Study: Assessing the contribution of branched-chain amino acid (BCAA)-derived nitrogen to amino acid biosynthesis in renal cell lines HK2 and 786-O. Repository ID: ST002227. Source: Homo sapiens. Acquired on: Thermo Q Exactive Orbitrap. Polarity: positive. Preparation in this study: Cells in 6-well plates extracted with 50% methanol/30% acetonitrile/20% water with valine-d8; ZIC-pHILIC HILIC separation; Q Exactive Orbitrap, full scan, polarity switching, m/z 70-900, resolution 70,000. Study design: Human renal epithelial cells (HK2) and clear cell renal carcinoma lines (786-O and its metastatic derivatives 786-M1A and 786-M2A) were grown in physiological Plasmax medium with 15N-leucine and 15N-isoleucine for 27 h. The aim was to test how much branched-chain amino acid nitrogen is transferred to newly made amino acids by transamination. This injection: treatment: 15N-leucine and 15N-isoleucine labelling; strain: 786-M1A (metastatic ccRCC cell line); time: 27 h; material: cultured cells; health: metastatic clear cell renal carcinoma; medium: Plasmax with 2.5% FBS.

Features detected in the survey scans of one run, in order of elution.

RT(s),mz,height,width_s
25,98.984,6.4e5,65
46,103.955,2.6e5,83
46,139.050,9.0e4,65
46,187.999,8.6e4,75
59,237.910,2.2e5,84
79,212.084,1.4e5,57
81,216.066,6.8e5,8
81,250.050,5.8e5,6
81,193.094,2.3e5,8
81,275.103,1.5e5,7
82,475.295,6.2e5,6
82,339.288,5.3e5,8
82,568.455,2.3e5,5
82,550.445,1.8e5,5
82,385.273,1.7e5,6
83,627.532,4.0e5,6
83,603.533,3.8e5,8
83,679.415,1.5e5,5
84,702.210,8.9e5,8
84,663.451,7.5e5,8
84,690.455,7.1e5,9
84,81.392,6.7e5,5
84,740.518,4.5e5,16
84,722.507,4.5e5,9
84,746.480,2.0e5,5
86,742.534,9.5e5,13
86,536.163,9.4e5,9
86,167.033,7.7e5,13
86,618.398,5.4e5,12
86,449.336,5.1e5,13
86,610.182,4.5e5,10
86,261.148,4.3e5,12
86,689.453,3.9e5,12
86,436.341,3.8e5,16
86,744.508,3.7e5,7
86,454.291,3.7e5,39
86,690.503,3.1e5,14
86,391.363,2.9e5,7
86,738.538,2.8e5,8
86,574.041,2.7e5,7
86,494.171,2.6e5,7
86,464.372,2.1e5,7
86,626.212,2.1e5,5
86,528.336,2.0e5,8
86,678.970,1.7e5,5
86,700.524,1.7e5,7
86,684.200,1.6e5,7
87,463.129,1.1e6,8
87,422.325,8.9e5,12
87,716.519,8.7e5,13
87,364.268,7.5e5,10
87,742.570,7.3e5,12
87,121.028,7.3e5,9
87,452.321,6.6e5,10
87,742.490,6.6e5,10
87,392.184,6.3e5,9
87,565.372,6.2e5,9
87,711.467,5.3e5,8
87,733.482,5.1e5,9
87,660.414,4.9e5,10
87,645.429,4.5e5,10
87,610.415,4.1e5,7
87,705.446,4.0e5,8
87,490.328,3.9e5,8
87,540.372,3.9e5,8
87,450.340,3.9e5,8
87,616.388,3.9e5,9
87,714.539,3.9e5,12
87,702.537,3.8e5,10
87,445.118,3.7e5,9
87,466.337,3.7e5,7
87,638.402,3.7e5,10
87,436.325,3.4e5,8
87,572.361,3.3e5,8
87,700.483,3.2e5,10
87,683.432,3.1e5,8
87,647.405,3.1e5,8
87,512.341,3.0e5,10
87,714.502,2.9e5,13
87,97.820,2.9e5,8
87,713.445,2.8e5,8
87,584.398,2.6e5,9
87,544.689,2.5e5,5
87,658.507,2.5e5,9
87,623.414,2.5e5,12
87,740.554,2.4e5,10
87,534.355,2.3e5,7
87,496.419,2.2e5,13
87,480.351,1.9e5,8
88,482.367,1.1e6,9
88,223.063,1.0e6,9
88,609.398,1.0e6,9
88,297.081,9.9e5,8
88,184.073,8.6e5,10
88,408.294,8.3e5,10
88,587.385,7.0e5,10
88,654.438,7.0e5,8
88,378.320,6.8e5,12
88,81.505,6.4e5,10
88,482.403,6.3e5,26
88,526.393,6.2e5,9
88,81.504,5.4e5,10
88,406.137,5.2e5,9
88,113.132,5.2e5,10
88,378.283,5.1e5,10
88,422.346,5.0e5,9
88,328.211,4.7e5,10
88,466.372,4.6e5,9
88,422.310,4.5e5,12
88,526.429,4.5e5,17
88,543.359,4.4e5,9
88,682.428,4.3e5,9
88,468.315,4.1e5,10
88,570.455,3.9e5,16
88,341.152,3.7e5,16
88,603.380,3.7e5,7
88,124.999,3.6e5,12
88,81.170,3.5e5,8
88,490.387,3.5e5,19
88,699.469,3.4e5,8
88,614.444,3.4e5,5
88,639.408,3.1e5,7
88,377.288,2.9e5,8
88,727.460,2.9e5,7
88,672.448,2.6e5,8
88,667.943,2.6e5,7
88,658.471,2.6e5,7
88,510.398,2.5e5,7
90,702.503,8.0e5,12
90,690.540,7.1e5,10
90,726.500,6.1e5,12
90,333.262,5.6e5,8
90,677.456,5.2e5,9
90,692.554,4.8e5,9
90,570.419,4.7e5,9
90,255.231,3.8e5,14
90,350.325,3.7e5,14
90,246.151,3.6e5,7
90,554.325,3.6e5,9
90,319.174,3.6e5,8
90,661.421,3.4e5,9
90,594.375,3.3e5,10
90,728.555,3.2e5,10
90,429.371,3.0e5,19
90,576.340,2.7e5,12
90,614.481,2.7e5,9
90,378.247,2.7e5,7
90,391.209,2.5e5,8
90,81.169,2.5e5,8
90,336.200,2.5e5,6
90,642.404,2.4e5,9
90,512.414,2.3e5,12
90,664.525,2.2e5,5
90,183.137,2.1e5,10
90,688.523,2.1e5,9
90,554.351,1.7e5,10
90,540.445,1.7e5,9
91,689.556,8.0e5,9
91,272.185,6.5e5,8
91,678.468,6.4e5,12
91,692.520,6.1e5,13
91,556.302,5.9e5,9
91,277.179,5.7e5,13
91,294.205,5.3e5,14
91,376.189,4.6e5,16
91,171.137,4.4e5,9
91,500.320,3.9e5,14
91,468.388,3.7e5,24
91,289.236,3.6e5,13
91,380.336,3.6e5,19
91,636.422,3.5e5,12
91,221.116,3.4e5,10
91,465.284,3.3e5,8
91,622.406,3.3e5,9
91,338.252,3.2e5,8
91,729.587,3.1e5,6
91,306.263,3.0e5,9
91,366.284,2.9e5,9
91,452.393,2.7e5,23
91,322.258,2.7e5,8
91,336.310,2.7e5,17
91,669.419,2.6e5,8
91,450.377,2.5e5,9
91,426.305,2.3e5,5
91,275.257,2.3e5,21
91,410.310,2.2e5,5
91,749.471,2.1e5,8
91,109.101,2.0e5,32
92,329.152,1.1e6,19
92,413.252,1.0e6,9
92,554.286,9.8e5,10
92,716.433,9.3e5,8
92,395.241,9.0e5,12
92,343.168,7.5e5,17
92,417.335,7.1e5,17
92,738.445,6.3e5,9
92,255.158,6.2e5,8
92,440.280,5.4e5,10
92,431.351,5.3e5,13
92,634.405,5.1e5,8
92,508.302,4.9e5,10
92,518.257,4.6e5,12
92,648.420,4.4e5,8
92,428.299,3.7e5,10
92,399.324,3.5e5,21
92,427.231,3.4e5,12
92,662.437,3.4e5,5
92,598.352,3.3e5,8
92,382.279,3.3e5,6
92,657.383,3.2e5,9
92,380.190,3.1e5,12
92,528.270,3.0e5,8
92,527.659,2.9e5,5
92,411.236,2.8e5,10
92,510.300,2.6e5,9
94,446.273,1.1e6,10
94,550.349,9.8e5,10
94,503.293,9.8e5,9
94,526.291,8.2e5,10
94,259.168,8.1e5,12
94,694.419,7.8e5,12
94,421.258,7.8e5,7
94,323.184,7.7e5,12
94,525.305,5.7e5,10
94,443.271,5.2e5,13
94,613.357,4.8e5,10
94,528.307,4.8e5,10
94,101.059,4.7e5,12
94,591.344,4.6e5,12
94,444.259,4.4e5,9
94,326.304,4.1e5,10
94,431.093,4.1e5,10
94,159.065,4.0e5,9
94,572.332,3.8e5,8
94,679.395,3.8e5,5
94,635.371,3.7e5,10
94,462.268,3.5e5,7
94,725.555,3.4e5,13
94,343.132,3.4e5,17
94,249.184,3.3e5,14
94,379.247,3.2e5,9
94,339.179,2.6e5,8
94,327.173,2.5e5,15
94,588.320,2.5e5,5
94,107.049,2.1e5,9
94,620.345,2.0e5,9
95,608.386,1.0e6,12
95,239.127,9.5e5,9
95,547.318,8.1e5,10
95,399.245,7.3e5,9
95,435.234,7.3e5,10
95,652.409,7.2e5,8
95,377.232,5.7e5,10
95,451.229,5.5e5,12
95,416.247,5.4e5,8
95,522.319,5.3e5,10
95,569.330,5.2e5,9
95,236.112,4.7e5,13
95,209.153,4.4e5,12
95,235.153,4.3e5,9
95,500.268,4.0e5,8
95,460.273,4.0e5,8
95,524.334,3.9e5,8
95,346.187,3.8e5,27
95,456.242,3.7e5,8
95,662.357,3.5e5,8
95,544.294,3.3e5,7
95,706.383,2.9e5,10
95,488.287,2.7e5,10
95,209.095,2.4e5,14
95,550.384,2.3e5,5
95,313.157,2.1e5,28
96,372.221,1.1e6,8
96,508.374,9.5e5,10
96,452.276,9.3e5,8
96,474.290,9.0e5,9
96,98.984,8.6e5,51
96,436.354,7.0e5,8
96,192.138,6.3e5,9
96,480.307,6.3e5,10
96,618.331,5.8e5,10
96,481.279,4.8e5,12
96,228.195,4.4e5,6
96,342.175,4.3e5,10
96,325.157,4.0e5,24
96,412.216,3.7e5,8
96,204.105,3.6e5,8
96,696.436,3.6e5,12
96,118.065,3.4e5,12
96,105.070,3.2e5,24
96,224.185,3.2e5,8
96,437.252,3.1e5,9
96,193.101,3.0e5,18
96,546.352,3.0e5,10
96,503.793,2.9e5,9
96,221.138,2.8e5,13
96,155.046,2.8e5,8
96,105.033,2.7e5,16
96,225.148,2.7e5,9
97,277.127,9.8e5,8
97,172.133,6.9e5,10
97,299.109,6.6e5,8
97,226.179,5.5e5,8
97,430.263,4.6e5,9
97,506.359,4.4e5,9
97,459.266,4.4e5,9
97,298.149,4.2e5,12
97,368.190,3.1e5,8
97,482.322,3.0e5,9
97,172.169,2.8e5,12
97,438.296,2.7e5,6
97,353.156,2.6e5,7
97,327.137,2.3e5,8
97,428.372,1.8e5,5
99,408.322,8.3e5,8
99,574.304,5.7e5,10
99,244.190,5.6e5,8
99,117.069,5.5e5,27
99,363.176,5.2e5,9
99,544.336,5.0e5,10
99,432.322,3.7e5,5
99,493.375,3.5e5,7
99,149.059,2.8e5,7
99,167.154,2.8e5,10
99,399.356,2.6e5,9
99,398.325,2.5e5,5
99,173.080,2.1e5,17
100,179.127,8.2e5,6
100,247.110,6.8e5,6
100,491.359,6.5e5,8
100,371.325,6.4e5,8
100,494.323,6.0e5,8
100,490.284,5.9e5,13
100,452.311,5.7e5,8
100,223.117,3.4e5,9
100,167.106,3.1e5,18
100,239.174,3.1e5,9
100,408.250,3.0e5,5
100,482.358,2.7e5,5
100,576.320,2.5e5,12
100,155.106,2.2e5,13
100,153.090,2.0e5,15
100,474.253,1.9e5,9
101,446.258,1.1e6,12
101,327.200,9.8e5,6
101,486.253,8.1e5,9
101,398.340,7.9e5,35
101,177.127,6.4e5,8
101,210.169,4.6e5,5
101,416.335,4.3e5,6
101,117.091,3.3e5,9
101,622.362,2.9e5,9
101,680.368,2.4e5,6
101,500.232,2.0e5,6
101,256.165,1.9e5,12
103,165.112,7.6e5,5
103,442.227,7.5e5,9
103,367.195,6.4e5,6
103,534.310,4.6e5,13
103,365.276,4.6e5,5
103,548.289,3.6e5,8
103,288.289,3.3e5,31
103,578.336,3.1e5,13
103,592.315,3.1e5,8
103,183.101,2.9e5,17
103,488.269,2.7e5,14
103,636.341,2.6e5,6
103,313.175,2.6e5,18
103,180.101,2.6e5,26
103,389.178,2.5e5,6
103,432.243,2.2e5,5
104,323.169,9.9e5,5
104,235.117,9.4e5,6
104,416.211,8.9e5,8
104,297.153,8.7e5,8
104,284.133,8.5e5,6
104,159.047,7.6e5,5
104,460.237,6.7e5,12
104,398.201,6.5e5,9
104,170.117,5.0e5,6
104,354.175,4.2e5,9
104,504.263,3.8e5,14
104,374.237,3.8e5,5
104,133.086,3.7e5,10
104,254.122,3.1e5,10
104,444.242,2.8e5,13
104,188.127,2.8e5,8
104,341.180,2.6e5,8
104,400.216,2.5e5,8
104,306.180,2.3e5,6
104,198.112,2.1e5,8
104,87.044,2.1e5,23
104,146.117,1.9e5,9
104,186.112,1.7e5,6
104,388.304,1.7e5,5
105,145.031,1.0e6,5
105,279.143,9.7e5,6
105,226.128,8.6e5,6
105,230.151,7.0e5,5
105,192.068,6.4e5,5
